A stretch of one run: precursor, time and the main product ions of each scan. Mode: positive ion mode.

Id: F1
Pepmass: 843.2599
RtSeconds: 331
mz_array: [163.058, 200.163, 279.200, 331.203, 375.273, 473.730, 525.300, 529.330, 593.000, 643.374, 665.886, 744.916, 754.428, 756.058, 802.000, 819.393, 822.523, 840.531]
intensity_array: [826, 681, 609, 681, 638, 565, 638, 652, 638, 681, 623, 783, 609, 580, 753, 565, 681, 1000]

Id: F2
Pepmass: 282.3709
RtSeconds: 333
mz_array: [99.042, 101.946, 132.069, 136.085, 137.132, 149.013, 196.944, 205.125, 219.136, 223.065, 235.129, 238.135, 239.140, 252.264, 253.260, 266.279, 268.147, 280.149]
intensity_array: [476, 438, 381, 362, 409, 352, 505, 400, 419, 514, 419, 276, 371, 1000, 428, 467, 448, 390]

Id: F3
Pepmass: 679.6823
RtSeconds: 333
mz_array: [173.079, 192.951, 198.861, 203.975, 285.103, 291.169, 320.976, 322.172, 337.106, 339.877, 353.148, 366.147, 369.234, 491.189, 520.740, 586.240, 595.066, 604.163]
intensity_array: [557, 586, 571, 543, 600, 571, 657, 571, 1000, 743, 514, 614, 800, 529, 671, 557, 600, 643]

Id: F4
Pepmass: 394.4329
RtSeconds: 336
mz_array: [121.060, 152.075, 207.102, 226.927, 244.220, 298.068, 302.911, 307.074, 311.128, 312.327, 313.231, 337.108, 350.163, 350.659, 363.241, 376.149, 376.300, 392.185]
intensity_array: [796, 722, 981, 593, 556, 796, 593, 648, 593, 629, 574, 667, 611, 1000, 722, 907, 667, 704]

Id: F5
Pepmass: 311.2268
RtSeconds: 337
mz_array: [95.975, 102.939, 106.084, 142.939, 146.864, 155.048, 165.125, 179.981, 219.999, 243.117, 246.188, 265.054, 271.261, 293.203, 296.303, 299.075, 304.754, 306.913]
intensity_array: [562, 719, 697, 438, 506, 517, 483, 416, 550, 416, 438, 416, 461, 495, 1000, 584, 438, 584]

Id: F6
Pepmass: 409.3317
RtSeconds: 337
mz_array: [135.004, 165.018, 222.050, 223.092, 267.190, 275.932, 311.129, 323.233, 340.160, 345.250, 349.121, 350.263, 365.151, 370.252, 371.037, 390.146, 407.206, 407.246]
intensity_array: [854, 917, 646, 771, 709, 667, 688, 1000, 584, 438, 521, 375, 667, 688, 812, 729, 542, 312]

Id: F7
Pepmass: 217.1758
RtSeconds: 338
mz_array: [118.961, 135.001, 145.111, 149.964, 174.987, 191.096]
intensity_array: [1000, 600, 700, 600, 683, 617]

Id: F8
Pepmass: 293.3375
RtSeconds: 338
mz_array: [102.087, 104.018, 141.105, 143.126, 158.051, 160.130, 161.054, 161.135, 216.147, 226.942, 231.107, 235.044, 238.132, 251.168, 273.221, 275.195, 289.877, 291.145]
intensity_array: [179, 223, 157, 157, 131, 1000, 131, 218, 201, 157, 175, 140, 231, 188, 240, 271, 231, 175]

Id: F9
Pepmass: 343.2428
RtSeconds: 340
mz_array: [151.073, 153.087, 197.056, 229.058, 255.231, 305.104, 323.284, 324.204, 325.226]
intensity_array: [722, 648, 1000, 704, 593, 518, 445, 611, 815]

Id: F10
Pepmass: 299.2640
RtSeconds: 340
mz_array: [95.080, 119.048, 187.117, 209.045, 239.239, 248.194, 252.135, 254.196, 257.116, 257.244, 258.257, 267.262, 280.249, 280.972, 282.278, 284.295, 284.324, 289.119]
intensity_array: [666, 1000, 944, 796, 741, 907, 833, 814, 666, 741, 889, 741, 852, 814, 778, 778, 796, 907]

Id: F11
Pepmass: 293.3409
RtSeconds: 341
mz_array: [78.085, 140.107, 160.131, 161.137, 162.911, 163.147, 170.092, 191.101, 193.998, 199.041, 258.980, 273.228, 291.319]
intensity_array: [100, 100, 1000, 414, 193, 379, 293, 286, 300, 264, 193, 207, 143]

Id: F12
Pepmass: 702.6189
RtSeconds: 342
mz_array: [147.076, 277.209, 330.968, 356.819, 405.397, 434.977, 500.749, 523.310, 539.314, 539.322, 539.811, 571.344, 645.936, 697.403, 699.699, 699.738, 700.415, 700.739]
intensity_array: [506, 632, 563, 506, 517, 563, 620, 552, 540, 643, 586, 529, 529, 586, 1000, 690, 735, 552]

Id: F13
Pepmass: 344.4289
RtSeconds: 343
mz_array: [132.864, 163.079, 193.998, 199.086, 233.004, 250.951, 255.230, 255.972, 265.035, 268.102, 274.160, 277.239, 278.892, 279.963, 282.276, 291.264, 326.307, 339.342]
intensity_array: [135, 114, 114, 104, 162, 117, 1000, 117, 114, 114, 135, 140, 119, 112, 371, 104, 104, 107]

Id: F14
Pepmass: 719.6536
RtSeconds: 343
mz_array: [134.999, 183.129, 206.919, 225.106, 273.031, 288.159, 331.062, 349.096, 367.120, 466.345, 476.054, 555.044, 580.019, 671.354, 715.900, 716.059, 716.406, 717.498]
intensity_array: [790, 967, 677, 774, 774, 710, 919, 774, 984, 710, 693, 677, 774, 1000, 774, 710, 677, 855]

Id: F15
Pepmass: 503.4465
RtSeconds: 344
mz_array: [135.020, 197.128, 217.038, 231.043, 249.176, 252.201, 289.132, 317.170, 340.957, 365.235, 415.913, 446.670, 471.247, 476.667, 492.295, 496.297, 500.812, 501.294]
intensity_array: [627, 518, 663, 711, 554, 518, 542, 566, 542, 699, 518, 627, 723, 579, 735, 747, 566, 1000]

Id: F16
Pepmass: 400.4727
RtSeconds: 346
mz_array: [134.045, 149.130, 169.118, 197.120, 211.923, 252.893, 270.243, 281.241, 281.342, 286.176, 301.220, 315.008, 319.133, 339.042, 343.124, 358.138, 390.677, 398.164]
intensity_array: [369, 319, 377, 246, 261, 232, 290, 1000, 290, 377, 282, 239, 435, 261, 290, 355, 311, 254]

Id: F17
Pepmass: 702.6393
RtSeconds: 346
mz_array: [100.134, 217.032, 281.182, 306.158, 317.209, 355.962, 423.225, 444.930, 457.283, 481.164, 587.297, 614.882, 622.400, 635.188, 637.372, 642.037, 695.832, 700.869]
intensity_array: [676, 794, 662, 779, 721, 706, 853, 794, 794, 794, 779, 735, 735, 603, 618, 691, 1000, 706]

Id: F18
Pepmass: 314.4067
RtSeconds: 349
mz_array: [91.055, 107.076, 150.101, 158.995, 166.070, 181.030, 221.026, 224.899, 234.175, 253.001, 266.274, 266.319, 267.278, 278.290, 296.293, 297.296, 298.309, 299.262]
intensity_array: [178, 87, 134, 166, 126, 202, 332, 186, 206, 154, 146, 142, 158, 134, 1000, 332, 166, 206]

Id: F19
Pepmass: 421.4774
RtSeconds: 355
mz_array: [117.067, 189.844, 211.993, 225.111, 282.830, 296.290, 297.310, 305.093, 306.287, 316.034, 329.872, 336.106, 360.236, 370.973, 383.907, 412.192, 419.117, 419.231]
intensity_array: [694, 919, 919, 674, 796, 837, 755, 714, 633, 735, 837, 653, 653, 816, 939, 1000, 857, 714]

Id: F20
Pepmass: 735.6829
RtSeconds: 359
mz_array: [217.105, 227.201, 437.229, 531.361, 641.120, 681.988, 691.316, 701.640, 702.404, 702.918, 703.424, 710.045, 710.888, 716.071, 732.412, 732.543, 732.921, 733.381]
intensity_array: [221, 1000, 240, 250, 221, 260, 245, 289, 601, 394, 418, 240, 274, 341, 341, 260, 327, 433]

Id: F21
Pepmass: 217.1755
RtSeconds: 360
mz_array: [130.099, 131.006, 142.128, 198.004, 205.984, 215.089]
intensity_array: [950, 467, 833, 1000, 233, 767]

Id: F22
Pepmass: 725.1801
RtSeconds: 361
mz_array: [109.035, 109.100, 170.864, 227.199, 228.209, 415.236, 502.781, 563.585, 635.149, 647.429, 658.407, 692.430, 721.939, 721.988, 722.407, 722.510, 722.998, 723.461]
intensity_array: [644, 753, 603, 603, 685, 616, 726, 685, 616, 630, 616, 1000, 616, 849, 726, 753, 712, 671]

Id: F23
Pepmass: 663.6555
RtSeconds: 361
mz_array: [163.112, 195.119, 229.154, 235.184, 243.154, 291.200, 313.224, 333.183, 355.146, 356.154, 357.142, 358.181, 409.349, 535.165, 636.403, 660.404, 661.414, 662.061]
intensity_array: [464, 364, 473, 427, 373, 455, 364, 373, 1000, 364, 563, 436, 364, 409, 436, 545, 500, 418]

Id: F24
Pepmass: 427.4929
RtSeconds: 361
mz_array: [175.844, 225.147, 237.050, 241.139, 267.168, 287.022, 287.170, 308.097, 308.290, 308.331, 309.295, 344.165, 350.145, 358.140, 371.226, 392.320, 399.665, 418.735]
intensity_array: [402, 333, 496, 350, 385, 359, 410, 487, 1000, 419, 624, 342, 367, 342, 333, 427, 385, 479]

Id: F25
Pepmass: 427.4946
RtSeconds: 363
mz_array: [169.076, 172.146, 233.074, 247.008, 295.207, 308.294, 309.290, 318.174, 322.309, 323.306, 324.319, 359.176, 370.931, 374.219, 384.188, 401.345, 408.686, 425.367]
intensity_array: [149, 152, 194, 149, 166, 308, 159, 149, 1000, 149, 218, 163, 152, 163, 183, 235, 166, 284]

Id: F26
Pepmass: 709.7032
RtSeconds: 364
mz_array: [109.100, 123.043, 146.086, 207.140, 264.889, 365.130, 390.855, 447.335, 469.142, 476.159, 489.291, 501.069, 622.704, 628.008, 650.998, 654.226, 689.413, 702.578]
intensity_array: [638, 1000, 667, 725, 710, 754, 653, 667, 797, 754, 623, 623, 681, 681, 623, 768, 667, 943]

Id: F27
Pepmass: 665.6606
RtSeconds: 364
mz_array: [189.101, 278.951, 286.867, 302.676, 343.198, 357.142, 384.996, 417.168, 500.228, 557.179, 603.905, 605.622, 645.127, 647.345, 650.328, 657.293, 663.394, 663.604]
intensity_array: [671, 534, 520, 657, 712, 520, 534, 808, 657, 561, 548, 616, 1000, 699, 589, 575, 657, 589]

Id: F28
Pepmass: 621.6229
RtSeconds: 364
mz_array: [181.188, 202.076, 245.141, 256.957, 340.186, 361.283, 379.922, 418.861, 419.215, 441.262, 453.242, 466.293, 507.172, 516.631, 519.244, 519.343, 619.347, 619.852]
intensity_array: [604, 623, 755, 963, 755, 868, 679, 717, 812, 698, 679, 698, 679, 849, 812, 641, 812, 1000]

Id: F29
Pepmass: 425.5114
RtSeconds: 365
mz_array: [172.862, 215.142, 279.234, 280.709, 307.273, 308.302, 309.296, 322.308, 323.312, 324.308, 341.082, 357.150, 358.157, 364.186, 365.131, 366.144, 379.204, 410.163]
intensity_array: [182, 168, 124, 199, 158, 368, 278, 1000, 227, 124, 144, 151, 168, 141, 237, 155, 217, 141]

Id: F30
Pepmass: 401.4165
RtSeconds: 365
mz_array: [181.014, 199.030, 239.236, 247.017, 249.887, 271.236, 281.249, 282.271, 283.256, 296.297, 319.130, 329.200, 337.004, 341.251, 365.144, 399.214, 399.300, 399.359]
intensity_array: [688, 639, 885, 557, 787, 688, 688, 738, 869, 705, 771, 1000, 639, 623, 754, 590, 721, 672]

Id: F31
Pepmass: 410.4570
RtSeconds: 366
mz_array: [167.036, 229.145, 261.072, 271.140, 277.216, 310.989, 339.687, 350.994, 352.158, 366.319, 371.166, 371.191, 372.162, 374.977, 375.251, 396.073, 403.293, 407.925]
intensity_array: [634, 731, 634, 634, 692, 673, 711, 596, 577, 596, 577, 731, 788, 846, 807, 884, 1000, 827]

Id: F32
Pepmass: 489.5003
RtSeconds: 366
mz_array: [135.001, 151.095, 203.124, 209.077, 214.143, 269.087, 273.215, 296.052, 309.807, 317.170, 339.122, 339.881, 352.297, 369.135, 428.173, 434.193, 471.306, 487.334]
intensity_array: [600, 586, 672, 572, 614, 643, 672, 657, 586, 572, 1000, 643, 586, 829, 686, 614, 757, 729]

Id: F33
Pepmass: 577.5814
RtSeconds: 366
mz_array: [111.112, 143.081, 155.091, 195.116, 233.071, 269.080, 291.054, 299.156, 300.168, 301.161, 359.033, 431.291, 482.978, 498.809, 515.094, 534.461, 540.380, 575.338]
intensity_array: [926, 667, 667, 574, 741, 630, 889, 797, 797, 723, 685, 778, 1000, 648, 759, 648, 667, 685]

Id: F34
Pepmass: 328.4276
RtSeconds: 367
mz_array: [129.061, 134.999, 165.102, 237.230, 257.240, 263.007, 263.983, 266.082, 280.284, 285.268, 286.071, 286.293, 289.057, 292.292, 308.212, 310.308, 311.313, 312.319]
intensity_array: [147, 167, 141, 141, 135, 170, 183, 115, 125, 154, 141, 112, 154, 147, 160, 1000, 391, 154]

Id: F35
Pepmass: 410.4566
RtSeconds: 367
mz_array: [113.981, 163.155, 184.976, 231.991, 233.840, 275.780, 298.797, 307.943, 310.304, 320.916, 346.346, 349.021, 351.176, 369.154, 371.157, 372.157, 388.278, 403.224]
intensity_array: [945, 741, 1000, 704, 889, 964, 759, 815, 611, 593, 889, 704, 852, 686, 797, 964, 871, 741]

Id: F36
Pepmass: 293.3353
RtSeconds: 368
mz_array: [116.977, 142.099, 142.123, 146.120, 159.083, 159.920, 160.131, 161.064, 161.105, 221.117, 235.160, 237.227, 269.739, 273.218, 274.230, 291.186]
intensity_array: [131, 105, 134, 119, 116, 23, 1000, 88, 26, 71, 105, 151, 119, 74, 134, 85]

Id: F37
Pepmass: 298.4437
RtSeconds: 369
mz_array: [133.082, 171.085, 184.089, 233.220, 237.031, 239.235, 240.237, 241.249, 252.087, 256.086, 257.243, 257.266, 257.786, 258.259, 275.251, 279.223, 282.318, 283.040]
intensity_array: [836, 775, 796, 592, 612, 612, 571, 551, 653, 1000, 857, 551, 122, 673, 938, 306, 612, 612]

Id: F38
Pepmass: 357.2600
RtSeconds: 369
mz_array: [197.072, 220.936, 240.866, 279.154, 282.117, 296.291, 297.292, 304.152, 319.104, 336.741, 338.337, 339.338, 342.336, 347.710, 351.124, 352.117, 354.173, 355.298]
intensity_array: [959, 674, 633, 755, 1000, 919, 857, 898, 775, 735, 674, 735, 674, 919, 775, 674, 898, 959]

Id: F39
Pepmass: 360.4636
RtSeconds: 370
mz_array: [99.074, 173.129, 189.090, 209.045, 222.011, 226.951, 275.162, 287.176, 292.161, 293.885, 294.325, 300.954, 315.019, 341.243, 342.334, 351.721, 358.173, 358.278]
intensity_array: [982, 821, 1000, 625, 643, 571, 607, 786, 804, 714, 804, 696, 643, 714, 643, 786, 553, 732]

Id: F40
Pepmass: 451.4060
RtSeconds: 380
mz_array: [99.036, 177.110, 184.814, 227.201, 239.147, 243.900, 273.038, 307.176, 349.191, 356.203, 371.158, 375.220, 385.308, 426.922, 440.270, 441.270, 448.773, 449.276]
intensity_array: [315, 342, 445, 1000, 281, 281, 336, 288, 384, 315, 356, 329, 281, 308, 596, 294, 425, 623]

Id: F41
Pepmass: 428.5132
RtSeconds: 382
mz_array: [97.109, 109.100, 117.087, 142.090, 186.125, 215.137, 227.198, 242.014, 283.718, 292.213, 298.266, 309.163, 309.279, 320.211, 371.162, 390.163, 391.186, 426.244]
intensity_array: [139, 163, 252, 139, 153, 187, 248, 146, 156, 160, 190, 173, 1000, 143, 197, 187, 143, 156]

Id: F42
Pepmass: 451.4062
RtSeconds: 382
mz_array: [149.132, 155.096, 199.126, 227.015, 227.202, 243.117, 265.110, 287.140, 287.180, 295.112, 337.103, 370.828, 371.163, 390.206, 403.713, 406.164, 444.252, 449.252]
intensity_array: [470, 580, 530, 560, 1000, 400, 520, 420, 520, 720, 500, 440, 610, 500, 500, 460, 420, 480]

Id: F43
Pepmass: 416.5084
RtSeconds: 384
mz_array: [149.016, 175.182, 259.053, 272.794, 297.276, 298.284, 313.932, 329.268, 333.132, 351.931, 353.137, 355.171, 367.272, 367.932, 373.172, 401.835, 410.844, 414.385]
intensity_array: [223, 217, 318, 267, 1000, 267, 267, 261, 223, 229, 261, 223, 338, 255, 267, 363, 433, 331]

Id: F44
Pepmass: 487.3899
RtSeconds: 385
mz_array: [122.091, 142.933, 310.308, 352.326, 365.257, 394.466, 401.227, 418.873, 429.128, 442.118, 443.193, 449.779, 453.288, 455.082, 461.202, 484.763, 485.276, 485.798]
intensity_array: [855, 754, 855, 798, 841, 682, 754, 696, 682, 696, 682, 798, 1000, 682, 783, 986, 855, 710]

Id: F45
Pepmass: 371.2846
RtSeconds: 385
mz_array: [95.082, 160.094, 204.926, 245.961, 253.238, 260.946, 283.256, 284.265, 310.304, 314.027, 328.197, 328.756, 349.188, 355.281, 369.163, 369.219, 369.354, 371.282]
intensity_array: [455, 580, 466, 762, 534, 398, 1000, 489, 386, 398, 477, 637, 420, 557, 966, 534, 409, 500]

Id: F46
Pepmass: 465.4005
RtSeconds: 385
mz_array: [108.852, 117.102, 130.997, 210.966, 223.059, 240.993, 307.092, 319.716, 337.117, 339.159, 351.195, 365.143, 374.168, 385.291, 386.292, 390.717, 411.732, 463.787]
intensity_array: [312, 218, 238, 277, 218, 243, 223, 302, 248, 223, 243, 238, 228, 1000, 396, 252, 218, 282]

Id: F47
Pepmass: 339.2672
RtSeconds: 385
mz_array: [119.080, 142.936, 207.217, 236.973, 247.045, 253.248, 277.053, 279.154, 294.011, 301.141, 314.123, 314.370, 318.135, 322.301, 324.322, 337.095, 337.197, 337.311]
intensity_array: [434, 445, 283, 364, 283, 505, 525, 525, 485, 1000, 242, 61, 202, 343, 313, 374, 354, 515]

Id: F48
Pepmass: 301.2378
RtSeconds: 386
mz_array: [115.953, 125.127, 139.947, 141.832, 145.099, 163.058, 171.025, 171.100, 173.008, 176.221, 193.987, 244.145, 245.079, 246.148, 262.147, 277.123, 299.155, 299.349]
intensity_array: [638, 690, 690, 517, 724, 552, 707, 742, 759, 897, 552, 966, 1000, 742, 949, 793, 569, 862]

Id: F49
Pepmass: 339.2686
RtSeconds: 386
mz_array: [139.110, 142.943, 193.001, 272.308, 272.909, 281.159, 296.295, 301.143, 302.143, 303.223, 320.257, 321.266, 323.259, 337.113, 337.241]
intensity_array: [812, 1000, 849, 849, 623, 623, 831, 680, 547, 302, 831, 887, 396, 623, 736]

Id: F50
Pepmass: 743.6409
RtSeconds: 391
mz_array: [97.099, 123.041, 242.952, 273.129, 294.223, 389.259, 414.215, 421.904, 445.098, 483.367, 484.372, 512.951, 555.325, 571.715, 583.349, 658.120, 672.913, 739.460]
intensity_array: [262, 256, 320, 343, 262, 279, 279, 331, 262, 1000, 326, 262, 262, 285, 267, 291, 279, 401]

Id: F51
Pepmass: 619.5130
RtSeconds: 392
mz_array: [242.813, 265.096, 321.940, 345.062, 437.853, 454.055, 454.161, 498.231, 499.370, 500.369, 501.389, 515.349, 527.185, 529.326, 540.350, 560.395, 617.016, 617.367]
intensity_array: [860, 912, 789, 842, 772, 842, 772, 947, 842, 789, 824, 1000, 789, 965, 860, 877, 1000, 912]

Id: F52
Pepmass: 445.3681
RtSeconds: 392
mz_array: [151.073, 202.958, 220.972, 240.221, 241.995, 269.152, 297.073, 299.251, 317.081, 333.093, 345.247, 365.143, 376.971, 377.655, 402.853, 442.771, 443.211, 443.282]
intensity_array: [336, 455, 1000, 299, 276, 239, 276, 291, 284, 672, 410, 291, 284, 276, 246, 276, 343, 291]

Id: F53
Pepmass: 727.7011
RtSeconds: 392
mz_array: [123.078, 135.001, 155.064, 182.909, 198.800, 228.134, 233.068, 315.182, 435.213, 446.039, 454.780, 479.255, 577.290, 579.103, 611.030, 614.833, 641.346, 642.366]
intensity_array: [324, 359, 627, 352, 338, 324, 373, 331, 696, 331, 359, 366, 338, 338, 352, 359, 1000, 503]

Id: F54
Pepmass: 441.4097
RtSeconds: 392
mz_array: [121.069, 135.003, 135.110, 167.100, 175.116, 201.070, 201.118, 233.865, 283.265, 340.313, 391.681, 395.926, 412.730, 420.487, 423.232, 423.303, 428.708, 439.314]
intensity_array: [570, 595, 620, 570, 557, 595, 583, 620, 532, 1000, 557, 620, 633, 544, 658, 583, 583, 974]

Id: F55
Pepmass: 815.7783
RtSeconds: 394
mz_array: [135.000, 186.090, 215.081, 245.129, 310.669, 315.002, 398.377, 527.848, 635.184, 653.427, 660.874, 689.355, 722.357, 729.391, 730.436, 755.484, 770.401, 811.518]
intensity_array: [567, 581, 567, 608, 595, 716, 676, 622, 676, 743, 622, 635, 635, 1000, 581, 676, 581, 676]

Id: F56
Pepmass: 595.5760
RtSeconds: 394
mz_array: [169.094, 201.101, 240.185, 269.028, 288.149, 328.211, 331.171, 391.953, 400.202, 420.867, 423.103, 424.311, 446.236, 495.387, 509.270, 517.372, 517.454, 518.379]
intensity_array: [390, 308, 363, 363, 322, 329, 294, 301, 349, 404, 425, 308, 342, 335, 1000, 466, 349, 459]

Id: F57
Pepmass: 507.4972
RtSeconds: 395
mz_array: [100.970, 128.039, 150.013, 223.125, 227.008, 255.164, 279.118, 289.942, 310.291, 329.066, 346.780, 404.801, 411.187, 418.873, 432.945, 458.203, 493.340, 493.389]
intensity_array: [621, 606, 742, 591, 773, 606, 666, 788, 606, 606, 591, 636, 788, 1000, 621, 636, 697, 697]

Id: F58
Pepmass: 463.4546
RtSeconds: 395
mz_array: [111.039, 121.865, 136.904, 158.021, 172.112, 200.833, 227.179, 235.920, 267.259, 283.265, 327.228, 342.679, 377.180, 385.203, 403.021, 424.176, 443.417, 461.279]
intensity_array: [702, 842, 632, 878, 772, 878, 1000, 720, 755, 737, 632, 614, 614, 913, 649, 632, 614, 649]

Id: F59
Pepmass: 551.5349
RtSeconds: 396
mz_array: [89.074, 96.047, 107.027, 111.039, 186.084, 188.074, 200.110, 285.318, 288.152, 298.347, 328.190, 351.013, 379.177, 401.923, 462.019, 465.243, 467.183, 549.819]
intensity_array: [535, 535, 802, 628, 546, 674, 523, 605, 616, 1000, 523, 535, 546, 674, 523, 709, 523, 628]

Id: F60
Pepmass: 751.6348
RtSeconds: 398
mz_array: [111.085, 134.999, 174.922, 177.110, 225.100, 245.132, 272.942, 333.216, 343.272, 388.988, 413.183, 455.362, 543.363, 600.872, 631.438, 634.056, 680.715, 704.938]
intensity_array: [884, 638, 609, 609, 695, 695, 580, 724, 681, 609, 623, 768, 652, 855, 1000, 812, 898, 623]

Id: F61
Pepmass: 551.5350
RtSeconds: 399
mz_array: [157.084, 175.093, 300.123, 314.988, 322.165, 415.849, 431.188, 461.267, 467.088, 470.138, 498.294, 510.417, 515.316, 520.342, 537.899, 549.330, 549.456, 549.894]
intensity_array: [597, 836, 776, 627, 657, 687, 642, 657, 761, 597, 732, 642, 717, 791, 1000, 791, 597, 732]

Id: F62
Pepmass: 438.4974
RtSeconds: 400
mz_array: [93.033, 132.101, 135.001, 136.945, 163.066, 241.237, 279.227, 288.923, 309.184, 315.180, 344.922, 349.888, 356.319, 364.896, 369.017, 397.222, 402.253, 433.828]
intensity_array: [544, 982, 859, 632, 1000, 702, 825, 562, 684, 649, 825, 562, 579, 702, 719, 790, 895, 579]

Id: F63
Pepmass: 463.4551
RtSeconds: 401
mz_array: [119.083, 210.114, 267.145, 295.251, 337.168, 341.262, 345.295, 353.003, 376.014, 384.945, 403.125, 409.196, 420.079, 444.230, 445.329, 457.305, 459.034, 461.284]
intensity_array: [722, 750, 514, 722, 514, 597, 569, 583, 736, 833, 611, 611, 542, 542, 500, 875, 666, 1000]

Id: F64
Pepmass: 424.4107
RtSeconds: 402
mz_array: [133.105, 166.083, 195.105, 283.218, 330.186, 340.201, 341.943, 352.397, 359.029, 367.181, 377.919, 380.880, 405.906, 413.781, 421.287, 422.244, 422.366, 422.784]
intensity_array: [769, 615, 769, 677, 1000, 554, 600, 677, 538, 631, 554, 631, 800, 723, 631, 584, 584, 569]

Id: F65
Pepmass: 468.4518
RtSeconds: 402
mz_array: [172.028, 184.895, 233.068, 239.070, 243.098, 243.148, 280.894, 338.229, 380.969, 385.201, 394.214, 410.990, 419.236, 433.260, 446.216, 457.322, 466.287, 466.326]
intensity_array: [655, 655, 512, 524, 500, 536, 631, 548, 572, 536, 488, 536, 500, 560, 548, 631, 631, 1000]

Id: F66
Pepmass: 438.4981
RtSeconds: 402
mz_array: [132.097, 141.013, 141.086, 148.024, 193.120, 285.103, 290.192, 301.953, 309.909, 333.034, 340.994, 351.207, 369.843, 371.253, 399.191, 402.255, 402.738, 402.778]
intensity_array: [607, 655, 787, 984, 623, 574, 967, 688, 934, 869, 590, 754, 672, 525, 803, 770, 869, 1000]

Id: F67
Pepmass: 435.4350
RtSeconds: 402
mz_array: [125.093, 135.002, 313.312, 320.168, 321.912, 333.997, 351.192, 351.698, 353.179, 375.956, 387.941, 395.107, 399.275, 402.265, 432.376, 432.763, 433.314, 433.358]
intensity_array: [844, 844, 862, 1000, 741, 965, 931, 862, 758, 896, 810, 828, 810, 776, 844, 844, 965, 810]

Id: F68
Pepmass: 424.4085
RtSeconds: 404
mz_array: [263.040, 279.892, 286.988, 295.196, 339.980, 351.039, 355.215, 359.832, 376.670, 380.239, 386.195, 387.208, 388.992, 408.174, 413.795, 414.304, 421.430, 421.806]
intensity_array: [715, 729, 557, 686, 572, 629, 629, 700, 543, 843, 600, 600, 886, 543, 929, 672, 843, 1000]

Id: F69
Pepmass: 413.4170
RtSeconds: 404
mz_array: [247.126, 297.279, 311.298, 318.191, 321.947, 334.317, 337.201, 354.009, 366.258, 371.177, 371.916, 380.244, 380.759, 381.256, 388.219, 388.713, 410.933, 411.344]
intensity_array: [535, 512, 523, 512, 558, 674, 477, 512, 698, 605, 617, 663, 756, 512, 512, 535, 488, 1000]

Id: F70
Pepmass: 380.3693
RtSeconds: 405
mz_array: [127.028, 134.999, 168.102, 175.030, 187.115, 202.894, 209.132, 222.082, 297.001, 319.222, 322.983, 334.143, 335.920, 341.217, 359.221, 361.336, 377.729, 378.241]
intensity_array: [576, 848, 543, 559, 1000, 729, 797, 830, 627, 661, 746, 593, 797, 898, 814, 797, 611, 848]

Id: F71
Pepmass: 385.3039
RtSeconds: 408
mz_array: [107.081, 133.006, 134.999, 155.078, 162.903, 167.075, 183.949, 219.018, 275.281, 283.255, 297.264, 311.083, 317.670, 325.190, 343.224, 363.184, 366.186, 374.935]
intensity_array: [546, 849, 728, 530, 803, 591, 636, 606, 667, 561, 652, 1000, 788, 758, 576, 939, 682, 561]

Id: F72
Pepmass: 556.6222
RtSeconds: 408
mz_array: [87.981, 117.087, 133.082, 147.125, 193.159, 287.146, 301.276, 302.278, 367.322, 371.227, 439.971, 499.965, 513.359, 530.976, 539.408, 540.428, 553.340, 554.252]
intensity_array: [310, 272, 375, 228, 261, 261, 239, 223, 255, 261, 310, 228, 266, 288, 1000, 277, 473, 261]

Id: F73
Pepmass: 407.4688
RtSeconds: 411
mz_array: [133.080, 157.978, 177.110, 213.214, 222.130, 239.146, 257.237, 261.139, 270.983, 286.078, 297.948, 325.962, 341.263, 346.976, 349.218, 360.217, 363.309, 383.190]
intensity_array: [699, 390, 235, 470, 221, 1000, 169, 228, 235, 184, 287, 287, 536, 199, 279, 382, 272, 272]

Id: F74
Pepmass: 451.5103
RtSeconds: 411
mz_array: [165.107, 169.200, 201.929, 240.975, 255.228, 257.250, 283.165, 284.180, 341.269, 360.210, 371.210, 385.288, 393.104, 409.188, 411.143, 414.924, 434.047, 449.239]
intensity_array: [833, 682, 576, 1000, 667, 651, 636, 651, 591, 833, 712, 909, 545, 697, 545, 636, 606, 742]

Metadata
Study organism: Homo sapiens
MS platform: maXis
Preparation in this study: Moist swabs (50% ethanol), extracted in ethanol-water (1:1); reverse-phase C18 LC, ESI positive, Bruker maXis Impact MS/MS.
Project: 3D molecular analysis of skin surface -man -Woman. MS/MS Data
